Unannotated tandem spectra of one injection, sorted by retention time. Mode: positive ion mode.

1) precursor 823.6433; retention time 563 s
m/z 100.076 intensiteit 76; m/z 149.024 intensiteit 75; m/z 184.073 intensiteit 999; m/z 185.071 intensiteit 125; m/z 219.178 intensiteit 75; m/z 248.152 intensiteit 76; m/z 329.367 intensiteit 80; m/z 363.211 intensiteit 72; m/z 363.370 intensiteit 73; m/z 482.530 intensiteit 591; m/z 483.538 intensiteit 152; m/z 484.538 intensiteit 117; m/z 484.579 intensiteit 89; m/z 538.577 intensiteit 76; m/z 577.521 intensiteit 84; m/z 629.588 intensiteit 75; m/z 709.442 intensiteit 81; m/z 823.650 intensiteit 191

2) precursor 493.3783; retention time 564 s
m/z 110.078 intensiteit 104; m/z 200.094 intensiteit 89; m/z 240.272 intensiteit 89; m/z 281.219 intensiteit 89; m/z 336.361 intensiteit 115; m/z 405.327 intensiteit 843; m/z 406.330 intensiteit 240; m/z 407.336 intensiteit 122; m/z 407.382 intensiteit 126; m/z 433.321 intensiteit 999; m/z 434.326 intensiteit 408; m/z 435.332 intensiteit 114; m/z 435.390 intensiteit 100; m/z 437.500 intensiteit 133; m/z 451.330 intensiteit 672; m/z 452.338 intensiteit 186; m/z 453.338 intensiteit 92; m/z 493.380 intensiteit 122

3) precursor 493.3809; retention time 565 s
m/z 109.073 intensiteit 177; m/z 130.099 intensiteit 204; m/z 166.100 intensiteit 190; m/z 218.000 intensiteit 224; m/z 235.151 intensiteit 247; m/z 284.251 intensiteit 194; m/z 397.378 intensiteit 321; m/z 405.326 intensiteit 999; m/z 405.406 intensiteit 210; m/z 406.341 intensiteit 214; m/z 432.306 intensiteit 220; m/z 433.322 intensiteit 889; m/z 434.328 intensiteit 451; m/z 451.331 intensiteit 859; m/z 452.335 intensiteit 250; m/z 453.407 intensiteit 180; m/z 477.442 intensiteit 187; m/z 493.384 intensiteit 344

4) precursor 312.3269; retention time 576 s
m/z 96.080 intensiteit 715; m/z 109.081 intensiteit 686; m/z 122.913 intensiteit 790; m/z 124.086 intensiteit 865; m/z 126.123 intensiteit 999; m/z 135.116 intensiteit 730; m/z 149.131 intensiteit 686; m/z 160.086 intensiteit 805; m/z 173.078 intensiteit 865; m/z 175.063 intensiteit 701; m/z 227.130 intensiteit 775; m/z 238.254 intensiteit 775; m/z 256.255 intensiteit 745; m/z 263.135 intensiteit 760; m/z 266.091 intensiteit 999; m/z 272.166 intensiteit 835; m/z 273.160 intensiteit 686; m/z 310.242 intensiteit 775

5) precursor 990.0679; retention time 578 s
m/z 132.101 intensiteit 143; m/z 254.216 intensiteit 129; m/z 255.215 intensiteit 131; m/z 286.315 intensiteit 104; m/z 389.114 intensiteit 124; m/z 421.359 intensiteit 115; m/z 482.528 intensiteit 210; m/z 489.019 intensiteit 95; m/z 502.473 intensiteit 108; m/z 508.579 intensiteit 511; m/z 510.562 intensiteit 999; m/z 511.565 intensiteit 859; m/z 512.577 intensiteit 249; m/z 522.598 intensiteit 127; m/z 523.591 intensiteit 95; m/z 648.638 intensiteit 157; m/z 735.465 intensiteit 92; m/z 800.575 intensiteit 90

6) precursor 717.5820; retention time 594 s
m/z 184.073 intensiteit 999; m/z 219.172 intensiteit 66; m/z 227.244 intensiteit 66; m/z 237.218 intensiteit 69; m/z 239.231 intensiteit 80; m/z 264.269 intensiteit 261; m/z 282.287 intensiteit 72; m/z 438.505 intensiteit 85; m/z 482.521 intensiteit 100; m/z 518.492 intensiteit 158; m/z 519.494 intensiteit 99; m/z 536.503 intensiteit 100; m/z 536.545 intensiteit 62; m/z 575.505 intensiteit 110; m/z 576.509 intensiteit 76; m/z 698.560 intensiteit 66; m/z 715.614 intensiteit 73; m/z 715.677 intensiteit 98

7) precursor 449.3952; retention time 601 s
m/z 113.095 intensiteit 486; m/z 166.104 intensiteit 495; m/z 168.114 intensiteit 576; m/z 174.133 intensiteit 630; m/z 174.989 intensiteit 567; m/z 187.030 intensiteit 738; m/z 195.125 intensiteit 531; m/z 196.864 intensiteit 648; m/z 224.239 intensiteit 504; m/z 225.148 intensiteit 693; m/z 228.269 intensiteit 657; m/z 242.293 intensiteit 999; m/z 252.169 intensiteit 459; m/z 294.253 intensiteit 450; m/z 294.328 intensiteit 486; m/z 378.247 intensiteit 504; m/z 387.164 intensiteit 549; m/z 447.304 intensiteit 918

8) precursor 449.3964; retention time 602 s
m/z 111.081 intensiteit 889; m/z 121.028 intensiteit 707; m/z 124.082 intensiteit 609; m/z 125.112 intensiteit 840; m/z 168.184 intensiteit 999; m/z 169.118 intensiteit 926; m/z 187.058 intensiteit 779; m/z 200.237 intensiteit 853; m/z 207.201 intensiteit 695; m/z 228.264 intensiteit 707; m/z 267.120 intensiteit 621; m/z 291.111 intensiteit 743; m/z 347.349 intensiteit 938; m/z 353.298 intensiteit 682; m/z 355.269 intensiteit 767; m/z 385.246 intensiteit 634; m/z 433.467 intensiteit 682; m/z 447.290 intensiteit 901

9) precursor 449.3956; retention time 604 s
m/z 107.085 intensiteit 865; m/z 121.098 intensiteit 546; m/z 123.072 intensiteit 690; m/z 124.087 intensiteit 999; m/z 125.132 intensiteit 629; m/z 136.076 intensiteit 546; m/z 166.095 intensiteit 515; m/z 214.795 intensiteit 556; m/z 215.256 intensiteit 670; m/z 224.234 intensiteit 721; m/z 228.261 intensiteit 567; m/z 233.231 intensiteit 536; m/z 264.266 intensiteit 546; m/z 308.285 intensiteit 659; m/z 367.170 intensiteit 670; m/z 431.376 intensiteit 608; m/z 447.290 intensiteit 752; m/z 447.359 intensiteit 598

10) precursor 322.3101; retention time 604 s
m/z 96.092 intensiteit 75; m/z 98.062 intensiteit 72; m/z 109.101 intensiteit 56; m/z 110.061 intensiteit 88; m/z 121.098 intensiteit 61; m/z 138.087 intensiteit 51; m/z 151.111 intensiteit 67; m/z 159.092 intensiteit 52; m/z 161.129 intensiteit 51; m/z 171.932 intensiteit 59; m/z 179.140 intensiteit 53; m/z 189.048 intensiteit 93; m/z 197.085 intensiteit 51; m/z 204.117 intensiteit 59; m/z 226.143 intensiteit 67; m/z 228.141 intensiteit 61; m/z 320.167 intensiteit 52; m/z 322.311 intensiteit 999

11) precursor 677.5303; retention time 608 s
m/z 166.100 intensiteit 112; m/z 215.142 intensiteit 120; m/z 264.265 intensiteit 122; m/z 286.309 intensiteit 178; m/z 292.219 intensiteit 118; m/z 333.109 intensiteit 112; m/z 348.361 intensiteit 112; m/z 477.424 intensiteit 128; m/z 482.526 intensiteit 195; m/z 556.434 intensiteit 118; m/z 615.463 intensiteit 414; m/z 615.602 intensiteit 184; m/z 617.494 intensiteit 161; m/z 674.602 intensiteit 161; m/z 674.668 intensiteit 132; m/z 675.490 intensiteit 532; m/z 675.589 intensiteit 287; m/z 677.526 intensiteit 999

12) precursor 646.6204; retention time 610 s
m/z 75.945 intensiteit 122; m/z 170.878 intensiteit 104; m/z 222.953 intensiteit 115; m/z 236.277 intensiteit 152; m/z 252.266 intensiteit 192; m/z 262.250 intensiteit 270; m/z 264.268 intensiteit 999; m/z 265.274 intensiteit 309; m/z 282.280 intensiteit 183; m/z 292.229 intensiteit 121; m/z 343.098 intensiteit 126; m/z 367.239 intensiteit 108; m/z 378.268 intensiteit 111; m/z 501.384 intensiteit 108; m/z 510.559 intensiteit 106; m/z 585.557 intensiteit 108; m/z 631.546 intensiteit 108; m/z 644.616 intensiteit 141

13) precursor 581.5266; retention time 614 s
m/z 121.104 intensiteit 276; m/z 123.118 intensiteit 193; m/z 133.060 intensiteit 195; m/z 133.100 intensiteit 227; m/z 165.130 intensiteit 713; m/z 166.132 intensiteit 199; m/z 249.186 intensiteit 554; m/z 254.284 intensiteit 259; m/z 277.176 intensiteit 274; m/z 278.182 intensiteit 178; m/z 282.314 intensiteit 356; m/z 312.292 intensiteit 176; m/z 407.359 intensiteit 195; m/z 519.479 intensiteit 999; m/z 520.485 intensiteit 337; m/z 521.590 intensiteit 333; m/z 529.454 intensiteit 199; m/z 579.336 intensiteit 229

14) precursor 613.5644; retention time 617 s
m/z 104.115 intensiteit 159; m/z 111.098 intensiteit 146; m/z 115.116 intensiteit 137; m/z 118.089 intensiteit 146; m/z 148.082 intensiteit 144; m/z 166.094 intensiteit 148; m/z 167.072 intensiteit 144; m/z 193.007 intensiteit 155; m/z 273.207 intensiteit 153; m/z 283.306 intensiteit 139; m/z 336.324 intensiteit 184; m/z 351.306 intensiteit 195; m/z 482.526 intensiteit 202; m/z 510.568 intensiteit 236; m/z 538.589 intensiteit 175; m/z 609.117 intensiteit 148; m/z 611.608 intensiteit 153; m/z 613.565 intensiteit 999

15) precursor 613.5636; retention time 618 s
m/z 177.830 intensiteit 172; m/z 260.245 intensiteit 159; m/z 282.063 intensiteit 161; m/z 295.154 intensiteit 181; m/z 311.300 intensiteit 194; m/z 325.168 intensiteit 197; m/z 325.330 intensiteit 200; m/z 336.330 intensiteit 233; m/z 338.269 intensiteit 175; m/z 341.292 intensiteit 183; m/z 347.248 intensiteit 181; m/z 352.278 intensiteit 172; m/z 420.385 intensiteit 172; m/z 483.534 intensiteit 172; m/z 492.549 intensiteit 161; m/z 556.244 intensiteit 156; m/z 558.484 intensiteit 227; m/z 613.564 intensiteit 999

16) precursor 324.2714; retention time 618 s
m/z 97.064 intensiteit 147; m/z 107.091 intensiteit 136; m/z 109.062 intensiteit 123; m/z 112.019 intensiteit 92; m/z 122.097 intensiteit 105; m/z 123.079 intensiteit 142; m/z 128.052 intensiteit 85; m/z 159.001 intensiteit 153; m/z 174.115 intensiteit 92; m/z 199.085 intensiteit 88; m/z 228.062 intensiteit 101; m/z 235.171 intensiteit 110; m/z 241.752 intensiteit 112; m/z 242.099 intensiteit 105; m/z 243.170 intensiteit 118; m/z 286.318 intensiteit 90; m/z 292.976 intensiteit 118; m/z 324.271 intensiteit 999

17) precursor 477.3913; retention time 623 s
m/z 93.075 intensiteit 568; m/z 111.091 intensiteit 500; m/z 123.115 intensiteit 542; m/z 151.194 intensiteit 568; m/z 181.087 intensiteit 672; m/z 183.176 intensiteit 749; m/z 228.231 intensiteit 525; m/z 233.188 intensiteit 508; m/z 254.266 intensiteit 482; m/z 256.262 intensiteit 999; m/z 277.179 intensiteit 577; m/z 286.301 intensiteit 542; m/z 288.117 intensiteit 612; m/z 361.266 intensiteit 655; m/z 421.228 intensiteit 517; m/z 430.276 intensiteit 560; m/z 462.512 intensiteit 663; m/z 475.377 intensiteit 775

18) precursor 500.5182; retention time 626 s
m/z 69.051 intensiteit 129; m/z 117.074 intensiteit 174; m/z 121.100 intensiteit 110; m/z 125.098 intensiteit 136; m/z 146.028 intensiteit 113; m/z 181.154 intensiteit 127; m/z 184.192 intensiteit 181; m/z 200.231 intensiteit 115; m/z 219.116 intensiteit 134; m/z 319.192 intensiteit 127; m/z 332.351 intensiteit 122; m/z 345.140 intensiteit 129; m/z 424.418 intensiteit 108; m/z 451.419 intensiteit 145; m/z 456.391 intensiteit 110; m/z 479.501 intensiteit 286; m/z 498.506 intensiteit 223; m/z 500.521 intensiteit 999

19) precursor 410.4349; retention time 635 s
m/z 111.921 intensiteit 560; m/z 115.074 intensiteit 500; m/z 123.118 intensiteit 526; m/z 124.084 intensiteit 543; m/z 137.138 intensiteit 620; m/z 156.144 intensiteit 534; m/z 172.133 intensiteit 474; m/z 185.130 intensiteit 577; m/z 186.185 intensiteit 904; m/z 205.169 intensiteit 646; m/z 215.139 intensiteit 577; m/z 242.256 intensiteit 611; m/z 281.299 intensiteit 474; m/z 312.332 intensiteit 474; m/z 319.195 intensiteit 508; m/z 324.279 intensiteit 956; m/z 358.295 intensiteit 491; m/z 408.323 intensiteit 999

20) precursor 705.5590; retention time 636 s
m/z 174.143 intensiteit 190; m/z 184.076 intensiteit 246; m/z 207.999 intensiteit 157; m/z 253.089 intensiteit 162; m/z 255.216 intensiteit 167; m/z 311.321 intensiteit 147; m/z 336.327 intensiteit 175; m/z 421.364 intensiteit 152; m/z 437.435 intensiteit 155; m/z 486.561 intensiteit 155; m/z 502.505 intensiteit 170; m/z 637.471 intensiteit 167; m/z 643.596 intensiteit 152; m/z 645.523 intensiteit 155; m/z 646.496 intensiteit 172; m/z 703.523 intensiteit 677; m/z 703.599 intensiteit 408; m/z 705.562 intensiteit 999

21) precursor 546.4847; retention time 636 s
m/z 97.095 intensiteit 137; m/z 111.116 intensiteit 137; m/z 225.169 intensiteit 180; m/z 256.290 intensiteit 145; m/z 268.261 intensiteit 141; m/z 268.310 intensiteit 145; m/z 283.258 intensiteit 113; m/z 284.272 intensiteit 163; m/z 297.333 intensiteit 128; m/z 308.195 intensiteit 116; m/z 499.452 intensiteit 148; m/z 501.396 intensiteit 143; m/z 501.428 intensiteit 208; m/z 520.500 intensiteit 118; m/z 543.372 intensiteit 126; m/z 543.490 intensiteit 154; m/z 544.627 intensiteit 126; m/z 546.480 intensiteit 999

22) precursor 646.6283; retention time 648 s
m/z 111.108 intensiteit 174; m/z 125.090 intensiteit 147; m/z 165.110 intensiteit 288; m/z 177.118 intensiteit 195; m/z 264.268 intensiteit 201; m/z 270.248 intensiteit 157; m/z 282.315 intensiteit 190; m/z 288.219 intensiteit 149; m/z 339.324 intensiteit 149; m/z 409.434 intensiteit 157; m/z 466.551 intensiteit 174; m/z 585.521 intensiteit 280; m/z 586.484 intensiteit 149; m/z 588.531 intensiteit 166; m/z 630.541 intensiteit 176; m/z 643.959 intensiteit 160; m/z 644.590 intensiteit 288; m/z 646.637 intensiteit 999

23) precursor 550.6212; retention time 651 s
m/z 133.085 intensiteit 238; m/z 254.288 intensiteit 555; m/z 255.293 intensiteit 243; m/z 268.303 intensiteit 270; m/z 270.279 intensiteit 454; m/z 281.337 intensiteit 206; m/z 282.315 intensiteit 446; m/z 299.347 intensiteit 190; m/z 311.294 intensiteit 307; m/z 464.521 intensiteit 200; m/z 482.542 intensiteit 235; m/z 492.552 intensiteit 267; m/z 493.555 intensiteit 243; m/z 506.574 intensiteit 280; m/z 520.591 intensiteit 214; m/z 534.570 intensiteit 240; m/z 535.695 intensiteit 184; m/z 550.628 intensiteit 999

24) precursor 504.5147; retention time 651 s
m/z 158.961 intensiteit 109; m/z 193.095 intensiteit 109; m/z 256.293 intensiteit 135; m/z 259.018 intensiteit 124; m/z 264.033 intensiteit 106; m/z 268.301 intensiteit 106; m/z 312.027 intensiteit 143; m/z 320.166 intensiteit 137; m/z 329.065 intensiteit 113; m/z 349.200 intensiteit 126; m/z 362.367 intensiteit 143; m/z 386.227 intensiteit 109; m/z 413.336 intensiteit 117; m/z 420.431 intensiteit 115; m/z 457.284 intensiteit 119; m/z 501.510 intensiteit 250; m/z 502.403 intensiteit 130; m/z 504.515 intensiteit 999

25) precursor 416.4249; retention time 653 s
m/z 123.114 intensiteit 111; m/z 144.036 intensiteit 110; m/z 153.049 intensiteit 117; m/z 153.123 intensiteit 132; m/z 173.143 intensiteit 111; m/z 268.299 intensiteit 106; m/z 271.205 intensiteit 111; m/z 286.297 intensiteit 113; m/z 290.286 intensiteit 142; m/z 307.258 intensiteit 98; m/z 318.275 intensiteit 98; m/z 321.136 intensiteit 100; m/z 335.364 intensiteit 98; m/z 353.303 intensiteit 94; m/z 370.282 intensiteit 98; m/z 371.254 intensiteit 144; m/z 372.247 intensiteit 106; m/z 416.425 intensiteit 999

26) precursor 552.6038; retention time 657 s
m/z 133.090 intensiteit 200; m/z 171.141 intensiteit 189; m/z 227.265 intensiteit 241; m/z 254.283 intensiteit 999; m/z 268.292 intensiteit 267; m/z 269.314 intensiteit 182; m/z 270.275 intensiteit 446; m/z 271.282 intensiteit 246; m/z 282.286 intensiteit 369; m/z 282.313 intensiteit 890; m/z 283.320 intensiteit 223; m/z 311.298 intensiteit 467; m/z 464.504 intensiteit 182; m/z 492.532 intensiteit 200; m/z 520.574 intensiteit 249; m/z 534.567 intensiteit 350; m/z 550.622 intensiteit 773; m/z 552.601 intensiteit 335

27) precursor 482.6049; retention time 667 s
m/z 119.053 intensiteit 525; m/z 208.899 intensiteit 430; m/z 226.287 intensiteit 367; m/z 230.278 intensiteit 613; m/z 256.305 intensiteit 538; m/z 257.309 intensiteit 373; m/z 258.316 intensiteit 999; m/z 282.352 intensiteit 348; m/z 284.341 intensiteit 468; m/z 285.337 intensiteit 373; m/z 285.939 intensiteit 417; m/z 395.486 intensiteit 335; m/z 423.288 intensiteit 367; m/z 446.463 intensiteit 348; m/z 466.312 intensiteit 354; m/z 479.209 intensiteit 360; m/z 479.575 intensiteit 348; m/z 480.713 intensiteit 506

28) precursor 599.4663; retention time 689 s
m/z 118.087 intensiteit 73; m/z 134.094 intensiteit 85; m/z 162.094 intensiteit 81; m/z 175.145 intensiteit 72; m/z 212.236 intensiteit 81; m/z 281.896 intensiteit 104; m/z 282.310 intensiteit 80; m/z 288.287 intensiteit 76; m/z 314.007 intensiteit 81; m/z 358.281 intensiteit 73; m/z 483.437 intensiteit 76; m/z 492.559 intensiteit 138; m/z 494.571 intensiteit 98; m/z 512.065 intensiteit 98; m/z 543.493 intensiteit 72; m/z 596.580 intensiteit 89; m/z 597.557 intensiteit 85; m/z 599.465 intensiteit 999

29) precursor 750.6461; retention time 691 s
m/z 112.091 intensiteit 91; m/z 113.139 intensiteit 96; m/z 184.075 intensiteit 167; m/z 203.181 intensiteit 92; m/z 255.231 intensiteit 999; m/z 256.235 intensiteit 141; m/z 283.266 intensiteit 210; m/z 364.288 intensiteit 91; m/z 494.561 intensiteit 91; m/z 606.535 intensiteit 170; m/z 615.494 intensiteit 168; m/z 616.505 intensiteit 149; m/z 654.044 intensiteit 94; m/z 687.599 intensiteit 179; m/z 709.575 intensiteit 92; m/z 747.624 intensiteit 130; m/z 748.582 intensiteit 113; m/z 750.648 intensiteit 115

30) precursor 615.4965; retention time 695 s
m/z 111.117 intensiteit 165; m/z 112.124 intensiteit 163; m/z 132.099 intensiteit 168; m/z 153.131 intensiteit 137; m/z 165.099 intensiteit 149; m/z 277.212 intensiteit 135; m/z 311.285 intensiteit 286; m/z 319.141 intensiteit 149; m/z 355.381 intensiteit 142; m/z 362.305 intensiteit 394; m/z 363.400 intensiteit 135; m/z 475.491 intensiteit 142; m/z 538.603 intensiteit 146; m/z 557.490 intensiteit 137; m/z 559.511 intensiteit 208; m/z 610.623 intensiteit 161; m/z 612.622 intensiteit 165; m/z 615.498 intensiteit 999

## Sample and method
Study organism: Pseudomonas aeruginosa group
MS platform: maXis
Sample: health: cystic fibrosis; material: sputum culture in artificial CF medium; setting: pH 6
Title: WinCF pH Experiments
MassIVE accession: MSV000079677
